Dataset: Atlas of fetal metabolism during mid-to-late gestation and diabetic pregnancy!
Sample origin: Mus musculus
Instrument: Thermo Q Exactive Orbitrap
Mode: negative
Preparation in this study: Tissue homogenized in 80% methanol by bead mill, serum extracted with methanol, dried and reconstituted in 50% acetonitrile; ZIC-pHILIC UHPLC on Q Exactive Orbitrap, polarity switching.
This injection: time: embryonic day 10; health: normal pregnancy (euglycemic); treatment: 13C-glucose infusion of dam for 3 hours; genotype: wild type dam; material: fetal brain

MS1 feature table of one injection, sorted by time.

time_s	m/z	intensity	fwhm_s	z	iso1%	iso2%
695	163.9978	2.7e4	21	-	-	-
695	182.9795	2.3e4	185	-	-	-
695	210.0036	1.5e4	42	-	-	-
695	94.9822	1.4e4	94	-	-	-
695	150.9369	1.1e4	49	-	-	-
695	272.0184	1.1e4	60	-	-	-
699	166.0135	1.6e4	28	-	-	-
699	148.9606	1.4e4	60	-	-	-
699	278.8900	1.4e4	63	-	-	-
699	234.9256	1.4e4	80	-	-	-
699	230.9037	1.3e4	70	-	-	-
699	282.9059	1.2e4	50	-	-	-
699	525.9944	1.1e4	31	-	-	-
703	521.9822	8.5e4	35	1	25	20
703	224.9150	6.7e4	74	-	-	-
703	156.0038	6.2e4	25	-	-	-
703	176.9410	5.7e4	77	-	-	-
703	233.0297	3.8e4	18	-	-	-
703	543.9499	3.5e4	32	1	42	25
703	236.0397	2.5e4	14	-	-	-
703	264.9079	2.1e4	60	-	-	-
703	145.0129	1.8e4	25	-	-	-
703	316.8883	1.7e4	123	-	-	-
703	234.0331	1.6e4	14	-	-	-
703	235.0364	1.6e4	14	-	-	-
703	182.9816	1.5e4	45	-	-	-
703	524.9906	1.5e4	41	-	-	-
703	271.4724	1.5e4	35	-	-	-
703	300.9023	1.3e4	77	-	-	-
703	242.9133	1.3e4	53	-	-	-
703	172.9163	1.2e4	46	-	-	-
703	320.8950	1.1e4	42	-	-	-
703	112.0139	1.1e4	18	-	-	-
706	196.8940	4.2e4	52	-	-	-
706	222.9144	3.9e4	67	-	-	-
706	228.9313	3.3e4	57	-	-	-
706	180.9570	3.2e4	56	-	-	-
706	171.0288	2.1e4	18	-	-	-
706	240.8892	1.8e4	70	-	-	-
706	246.9293	1.6e4	49	-	-	-
706	173.0355	1.4e4	18	-	-	-
706	158.9748	1.4e4	49	-	-	-
706	526.9989	1.2e4	25	-	-	-
706	274.8719	1.1e4	21	-	-	-
710	94.9917	8.9e4	74	-	-	-
710	485.1979	3.0e4	28	-	-	-
710	350.8599	2.5e4	127	-	-	-
710	345.1274	1.5e4	21	-	-	-
710	430.8723	1.1e4	70	-	-	-
710	360.8687	1.1e4	53	-	-	-
710	142.9620	1.1e4	42	-	-	-
710	194.9510	1.1e4	42	-	-	-
713	272.8829	1.7e5	95	-	-	-
713	323.1454	8.6e4	28	1	14	-
713	235.9529	5.3e4	31	-	-	-
713	290.8934	2.4e4	84	-	-	-
713	143.9143	1.6e4	155	-	-	-
713	274.8803	1.6e4	105	-	-	-
717	117.9273	1.1e5	81	-	-	-
717	182.9878	7.7e4	31	-	-	-
717	273.8828	3.6e4	91	-	-	-
717	116.9135	1.4e4	64	-	-	-
717	194.8754	1.3e4	24	-	-	-
717	345.0288	1.1e4	24	-	-	-
717	406.9971	1.1e4	21	-	-	-
720	195.9049	2.0e5	81	1	8	-
720	173.9565	7.1e4	69	1	16	-
720	192.9105	6.6e4	77	-	-	-
720	196.9023	5.6e4	77	-	-	-
720	174.9536	4.9e4	48	-	-	-
720	265.0447	4.2e4	34	-	-	-
720	281.0216	3.9e4	34	-	-	-
720	145.1148	3.7e4	23	-	-	-
720	343.0627	2.8e4	37	-	-	-
724	140.9817	1.2e5	21	-	-	-
724	154.9461	9.4e4	41	-	-	-
724	287.0387	8.9e4	27	-	-	-
724	243.0745	7.4e4	24	-	-	-
724	385.0152	6.4e4	24	-	-	-
724	433.1436	6.3e4	20	-	-	-
724	114.9328	4.7e4	81	-	-	-
724	243.0808	4.3e4	30	-	-	-
724	476.1444	3.0e4	24	-	-	-
724	343.0339	2.9e4	33	-	-	-
724	118.9256	2.9e4	81	-	-	-
724	455.1261	2.8e4	20	-	-	-
724	145.0923	2.8e4	17	-	-	-
724	145.1029	2.7e4	17	-	-	-
724	269.0604	2.3e4	27	-	-	-
724	381.2025	1.9e4	37	-	-	-
724	321.0142	1.9e4	34	-	-	-
724	303.0126	1.7e4	27	-	-	-
724	172.0969	1.1e4	326	-	-	-
724	194.8326	1.1e4	67	-	-	-
724	199.0689	1.1e4	13	-	-	-
727	185.0896	2.6e5	24	1	6	4
727	313.1853	2.4e5	20	1	13	-
727	203.0878	1.3e5	30	1	10	13
727	229.0799	1.1e5	27	-	-	-
727	219.0655	1.1e5	30	-	-	-
727	154.0609	9.9e4	24	-	-	-
727	241.0855	9.8e4	24	-	-	-
727	182.9379	8.1e4	17	-	-	-
727	115.9194	6.8e4	20	-	-	-
727	331.1832	6.7e4	20	-	-	-
727	251.0620	6.3e4	27	-	-	-
727	285.0376	5.4e4	30	-	-	-
727	238.1272	5.3e4	239	-	-	-
727	96.9587	5.0e4	27	-	-	-
727	245.0230	4.8e4	20	-	-	-
727	269.0727	4.8e4	23	-	-	-
727	291.0547	4.8e4	27	-	-	-
727	411.1495	4.7e4	20	-	-	-
727	118.0496	4.3e4	34	-	-	-
727	397.0399	4.2e4	23	-	-	-
727	356.1856	4.1e4	20	-	-	-
727	321.0591	4.1e4	17	-	-	-
727	223.0872	4.0e4	33	-	-	-
727	291.2036	4.0e4	20	-	-	-
727	347.1605	3.8e4	20	-	-	-
727	281.0304	3.8e4	27	-	-	-
727	353.1776	3.6e4	20	-	-	-
727	293.1755	3.5e4	313	-	-	-
727	427.1268	3.3e4	20	-	-	-
727	371.1754	3.2e4	20	-	-	-
727	146.0941	3.1e4	20	-	-	-
727	278.9202	3.0e4	190	-	-	-
727	413.1313	2.9e4	20	-	-	-
727	351.1823	2.7e4	20	-	-	-
727	212.0881	2.7e4	30	-	-	-
727	334.1413	2.6e4	27	-	-	-
727	419.1494	2.4e4	20	-	-	-
727	305.0367	2.4e4	30	-	-	-
727	363.0208	2.3e4	24	-	-	-
727	309.0524	2.1e4	37	-	-	-
727	200.9420	2.1e4	172	-	-	-
727	245.0539	2.1e4	20	-	-	-
727	433.1307	2.1e4	20	-	-	-
727	351.0091	1.9e4	37	-	-	-
727	267.0359	1.9e4	20	-	-	-
727	345.0592	1.8e4	27	-	-	-
727	378.9982	1.8e4	27	-	-	-
727	301.0646	1.7e4	23	-	-	-
727	188.0920	1.7e4	40	-	-	-
727	447.0073	1.7e4	20	-	-	-
727	156.0655	1.7e4	343	-	-	-
727	457.0191	1.5e4	26	-	-	-
727	357.0264	1.5e4	24	-	-	-
727	100.9322	1.5e4	20	-	-	-
727	547.0846	1.5e4	13	-	-	-
727	252.0813	1.5e4	13	-	-	-
727	365.0158	1.5e4	40	-	-	-
727	397.1675	1.5e4	17	-	-	-
727	449.1066	1.4e4	20	-	-	-
727	531.1076	1.4e4	17	-	-	-
727	194.9350	1.3e4	27	-	-	-
727	250.1443	1.3e4	323	-	-	-
727	427.0076	1.3e4	17	-	-	-
727	400.9895	1.2e4	13	-	-	-
727	158.0810	1.2e4	357	-	-	-
727	482.9787	1.2e4	17	-	-	-
727	194.9771	1.1e4	64	-	-	-
727	165.0632	1.1e4	17	-	-	-
727	166.0766	1.1e4	34	-	-	-
727	553.1025	1.0e4	13	-	-	-
731	145.0770	5.8e4	13	-	-	-
731	182.9738	5.2e4	96	-	-	-
731	145.0500	4.9e4	23	-	-	-
731	238.1079	2.8e4	242	-	-	-
731	327.0311	2.3e4	34	-	-	-
731	182.9274	1.9e4	39	-	-	-
731	208.9339	1.9e4	76	-	-	-
731	260.9097	1.7e4	175	-	-	-
731	453.1242	1.4e4	20	-	-	-
731	226.1078	1.3e4	130	-	-	-
731	201.0326	1.3e4	20	-	-	-
731	379.0419	1.2e4	20	-	-	-
731	240.1429	1.1e4	285	-	-	-
731	99.9243	1.1e4	34	-	-	-
734	183.0272	9.0e4	26	-	-	-
734	210.0036	4.5e4	20	-	-	-
734	182.9303	3.7e4	127	-	-	-
734	184.8918	2.7e4	77	-	-	-
734	131.9926	2.4e4	16	-	-	-
734	170.0812	1.4e4	381	-	-	-
737	95.0037	2.0e4	195	-	-	-
737	127.9469	1.1e4	159	-	-	-
737	94.9823	1.1e4	30	-	-	-
740	209.0083	2.4e5	16	1	11	-
740	112.0027	1.5e5	19	-	-	-
740	183.9877	1.2e5	19	-	-	-
740	356.8971	2.6e4	154	-	-	-
740	175.0236	1.8e4	26	-	-	-
740	338.8862	1.5e4	154	-	-	-
740	199.9528	1.3e4	162	-	-	-
740	118.9029	1.1e4	312	-	-	-
743	240.0508	1.8e5	16	1	12	-
743	418.0389	1.5e5	16	1	12	-
743	440.0203	1.3e5	19	1	16	-
743	364.0257	1.2e5	16	1	18	-
